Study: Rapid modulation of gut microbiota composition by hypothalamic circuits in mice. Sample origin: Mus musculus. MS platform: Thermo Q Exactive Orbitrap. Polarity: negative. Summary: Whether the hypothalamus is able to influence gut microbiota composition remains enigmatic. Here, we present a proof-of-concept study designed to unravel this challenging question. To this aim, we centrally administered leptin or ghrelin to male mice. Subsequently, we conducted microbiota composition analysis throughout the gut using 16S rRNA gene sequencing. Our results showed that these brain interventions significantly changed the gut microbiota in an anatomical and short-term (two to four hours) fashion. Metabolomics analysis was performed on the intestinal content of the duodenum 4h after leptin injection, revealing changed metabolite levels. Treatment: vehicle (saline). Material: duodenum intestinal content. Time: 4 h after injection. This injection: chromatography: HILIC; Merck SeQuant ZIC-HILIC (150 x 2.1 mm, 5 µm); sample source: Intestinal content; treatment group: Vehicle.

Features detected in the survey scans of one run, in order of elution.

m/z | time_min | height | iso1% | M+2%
132.9556 | 28.42 | 7.7e4 | - | -
237.8615 | 28.42 | 5.3e4 | - | -
229.9375 | 28.42 | 5.0e4 | - | -
202.9298 | 28.42 | 4.6e4 | - | -
265.9117 | 28.42 | 4.1e4 | - | -
129.9375 | 28.42 | 3.0e4 | - | -
157.8731 | 28.42 | 2.5e4 | - | -
91.9907 | 28.47 | 5.7e4 | - | -
193.8164 | 28.47 | 3.0e4 | - | -
155.0474 | 28.53 | 3.9e4 | - | -
86.0001 | 28.58 | 9.1e5 | - | -
280.8541 | 28.58 | 5.0e4 | - | -
134.0507 | 28.58 | 3.3e4 | - | -
73.0297 | 28.58 | 3.0e4 | - | -
209.9348 | 28.58 | 2.9e4 | - | -
193.8550 | 28.58 | 2.7e4 | - | -
191.1085 | 28.58 | 2.5e4 | - | -
182.9827 | 28.63 | 4.0e5 | - | -
90.9808 | 28.63 | 2.7e5 | - | -
141.0318 | 28.63 | 3.3e4 | - | -
236.0052 | 28.63 | 3.1e4 | - | -
98.0257 | 28.63 | 2.9e4 | - | -
236.9539 | 28.63 | 2.4e4 | - | -
74.0249 | 28.63 | 1.9e4 | - | -
216.8816 | 28.68 | 9.4e4 | - | -
137.0004 | 28.68 | 4.5e4 | - | -
185.0939 | 28.68 | 4.2e4 | - | -
138.9720 | 28.68 | 3.6e4 | - | -
144.0466 | 28.68 | 3.3e4 | - | -
61.9752 | 28.68 | 2.8e4 | - | -
62.0018 | 28.68 | 2.1e4 | - | -
173.9665 | 28.74 | 8.4e4 | - | -
128.8794 | 28.74 | 3.4e4 | - | -
113.0565 | 28.74 | 2.8e4 | - | -
117.0571 | 28.74 | 2.0e4 | - | -
68.9958 | 28.79 | 8.9e5 | - | -
157.0128 | 28.79 | 1.4e5 | - | -
173.0576 | 28.79 | 3.9e4 | - | -
197.0439 | 28.79 | 2.6e4 | - | -
179.0574 | 28.84 | 4.6e4 | - | -
90.9907 | 28.84 | 4.4e4 | - | -
182.9770 | 28.90 | 7.0e4 | - | -
197.0677 | 28.90 | 3.8e4 | - | -
304.2363 | 28.90 | 3.1e4 | - | -
177.9140 | 28.90 | 3.1e4 | - | -
191.0204 | 28.90 | 2.8e4 | - | -
125.0257 | 28.90 | 2.7e4 | - | -
120.9292 | 28.90 | 2.2e4 | - | -
86.0001 | 28.95 | 9.5e5 | - | -
90.9976 | 28.95 | 9.4e4 | - | -
68.9958 | 29.00 | 8.6e5 | - | -
63.9926 | 29.00 | 1.0e5 | - | -
146.9610 | 29.00 | 6.4e4 | - | -
122.8955 | 29.00 | 5.9e4 | - | -
201.8027 | 29.00 | 5.1e4 | - | -
255.0292 | 29.00 | 4.8e4 | - | -
181.9006 | 29.00 | 4.0e4 | - | -
222.9031 | 29.00 | 3.0e4 | - | -
450.2859 | 29.00 | 2.7e4 | - | -
195.9634 | 29.00 | 2.6e4 | - | -
436.3069 | 29.00 | 1.8e4 | - | -
185.0574 | 29.06 | 3.8e4 | - | -
182.9817 | 29.11 | 3.4e5 | - | -
199.8057 | 29.11 | 1.9e5 | - | -
173.0940 | 29.11 | 4.1e4 | - | -
94.9726 | 29.11 | 3.6e4 | - | -
295.2280 | 29.11 | 3.2e4 | - | -
112.9910 | 29.16 | 6.6e4 | - | -
229.9375 | 29.16 | 4.2e4 | - | -
137.0004 | 29.16 | 4.1e4 | - | -
236.0052 | 29.16 | 3.9e4 | - | -
162.0320 | 29.16 | 3.3e4 | - | -
113.0564 | 29.16 | 3.3e4 | - | -
133.9966 | 29.16 | 3.0e4 | - | -
188.0107 | 29.16 | 2.9e4 | - | -
390.8538 | 29.16 | 2.8e4 | - | -
143.0725 | 29.16 | 2.5e4 | - | -
135.9900 | 29.16 | 2.3e4 | - | -
132.8691 | 29.22 | 6.2e5 | - | -
90.9812 | 29.22 | 2.2e5 | - | -
63.9926 | 29.22 | 1.2e5 | - | -
182.9228 | 29.22 | 6.4e4 | - | -
144.0314 | 29.22 | 4.1e4 | - | -
91.0208 | 29.22 | 3.5e4 | - | -
176.0393 | 29.22 | 2.2e4 | - | -
119.9501 | 29.27 | 3.9e4 | - | -
144.0466 | 29.27 | 3.1e4 | - | -
90.9858 | 29.27 | 3.0e4 | - | -
158.9922 | 29.27 | 1.7e4 | - | -
140.9873 | 29.32 | 1.3e5 | - | -
183.0053 | 29.32 | 1.2e5 | - | -
115.0414 | 29.32 | 3.8e4 | - | -
121.0420 | 29.32 | 3.8e4 | - | -
197.0440 | 29.32 | 3.2e4 | - | -
297.1132 | 29.32 | 2.6e4 | - | -
180.0678 | 29.32 | 2.4e4 | - | -
255.0098 | 29.37 | 4.4e4 | - | -
173.0576 | 29.37 | 3.1e4 | - | -
255.2328 | 29.37 | 2.6e4 | - | -
165.0568 | 29.37 | 2.5e4 | - | -
156.0676 | 29.43 | 4.4e4 | - | -
101.0255 | 29.43 | 3.0e4 | - | -
160.0416 | 29.43 | 2.6e4 | - | -
339.9280 | 29.43 | 2.4e4 | - | -
164.0114 | 29.43 | 2.2e4 | - | -
224.0419 | 29.43 | 2.0e4 | - | -
84.0207 | 29.43 | 1.9e4 | - | -
113.0258 | 29.48 | 3.8e4 | - | -
91.0228 | 29.48 | 2.9e4 | - | -
189.0417 | 29.48 | 2.2e4 | - | -
152.0305 | 29.48 | 1.8e4 | - | -
68.9958 | 29.54 | 9.0e5 | - | -
182.9828 | 29.54 | 4.4e5 | - | -
92.0107 | 29.54 | 3.7e4 | - | -
228.0112 | 29.54 | 3.6e4 | - | -
135.0520 | 29.54 | 3.3e4 | - | -
164.0478 | 29.59 | 5.9e4 | - | -
201.9979 | 29.59 | 2.6e4 | - | -
101.9822 | 29.59 | 2.4e4 | - | -
283.2642 | 29.59 | 2.3e4 | - | -
229.0868 | 29.64 | 3.5e4 | - | -
182.9729 | 29.70 | 5.1e4 | - | -
187.0267 | 29.70 | 3.3e4 | - | -
123.0628 | 29.70 | 2.8e4 | - | -
293.1780 | 29.75 | 2.5e4 | - | -
188.0571 | 29.75 | 2.1e4 | - | -
132.9857 | 29.80 | 2.1e4 | - | -
742.5403 | 29.91 | 3.6e4 | - | -
154.9199 | 29.91 | 3.2e4 | - | -
201.8026 | 29.91 | 2.9e4 | - | -
450.2859 | 29.91 | 2.8e4 | - | -
121.9526 | 29.91 | 2.8e4 | - | -
213.9115 | 29.91 | 2.8e4 | - | -
61.9752 | 29.91 | 2.7e4 | - | -
280.2364 | 29.91 | 2.4e4 | - | -
112.9553 | 29.91 | 2.3e4 | - | -
182.9962 | 29.96 | 2.6e5 | - | -
138.0321 | 29.96 | 1.1e5 | - | -
156.0063 | 29.96 | 9.7e4 | - | -
112.9827 | 29.96 | 6.2e4 | - | -
140.0114 | 29.96 | 6.1e4 | - | -
229.0132 | 29.96 | 6.0e4 | - | -
91.9908 | 29.96 | 5.0e4 | - | -
199.0381 | 29.96 | 3.2e4 | - | -
157.0519 | 29.96 | 2.4e4 | - | -
82.0302 | 29.96 | 2.1e4 | - | -
82.9724 | 30.02 | 4.8e5 | - | -
182.9818 | 30.02 | 3.5e5 | - | -
182.9981 | 30.07 | 3.5e5 | - | -
119.9502 | 30.07 | 4.2e4 | - | -
174.0029 | 30.07 | 3.4e4 | - | -
210.8433 | 30.07 | 3.1e4 | - | -
164.8405 | 30.07 | 2.4e4 | - | -
113.0193 | 30.07 | 2.0e4 | - | -
180.9245 | 30.12 | 2.6e4 | - | -
253.8351 | 30.18 | 3.2e4 | - | -
84.0288 | 30.18 | 2.5e4 | - | -
135.9221 | 30.23 | 4.4e5 | - | -
228.9851 | 30.23 | 2.1e5 | - | -
92.0106 | 30.23 | 4.0e4 | - | -
181.9006 | 30.23 | 3.0e4 | - | -
66.0097 | 30.29 | 4.0e5 | - | -
182.9746 | 30.29 | 7.1e4 | - | -
112.9823 | 30.29 | 5.4e4 | - | -
204.9327 | 30.29 | 3.0e4 | - | -
197.0438 | 30.29 | 2.8e4 | - | -
179.0219 | 30.29 | 2.7e4 | - | -
132.9931 | 30.34 | 7.9e5 | - | -
91.0297 | 30.34 | 3.4e4 | - | -
167.0473 | 30.34 | 2.5e4 | - | -
175.0619 | 30.34 | 2.4e4 | - | -
247.9888 | 30.34 | 2.3e4 | - | -
86.9974 | 30.34 | 2.3e4 | - | -
121.9454 | 30.39 | 9.0e5 | - | -
83.0255 | 30.39 | 4.4e5 | - | -
84.0097 | 30.39 | 1.3e5 | - | -
228.9793 | 30.39 | 7.5e4 | - | -
332.9162 | 30.39 | 3.1e4 | - | -
194.9896 | 30.39 | 3.0e4 | - | -
182.9681 | 30.39 | 2.9e4 | - | -
94.0166 | 30.39 | 2.8e4 | - | -
169.0154 | 30.39 | 2.7e4 | - | -
227.0932 | 30.39 | 2.6e4 | - | -
117.0571 | 30.39 | 2.6e4 | - | -
74.9404 | 30.39 | 2.5e4 | - | -
200.0324 | 30.39 | 2.5e4 | - | -
72.9433 | 30.45 | 1.0e5 | - | -
137.0004 | 30.45 | 6.4e4 | - | -
145.9248 | 30.45 | 3.0e4 | - | -
143.0362 | 30.45 | 2.9e4 | - | -
204.9741 | 30.45 | 2.6e4 | - | -
166.0553 | 30.45 | 2.4e4 | - | -
128.9304 | 30.45 | 2.1e4 | - | -
183.0052 | 30.50 | 1.3e5 | - | -
140.0113 | 30.50 | 4.9e4 | - | -
90.9864 | 30.50 | 2.8e4 | - | -
185.0573 | 30.50 | 2.5e4 | - | -
297.1133 | 30.50 | 2.4e4 | - | -
185.8961 | 30.50 | 2.1e4 | - | -
120.9292 | 30.50 | 2.0e4 | - | -
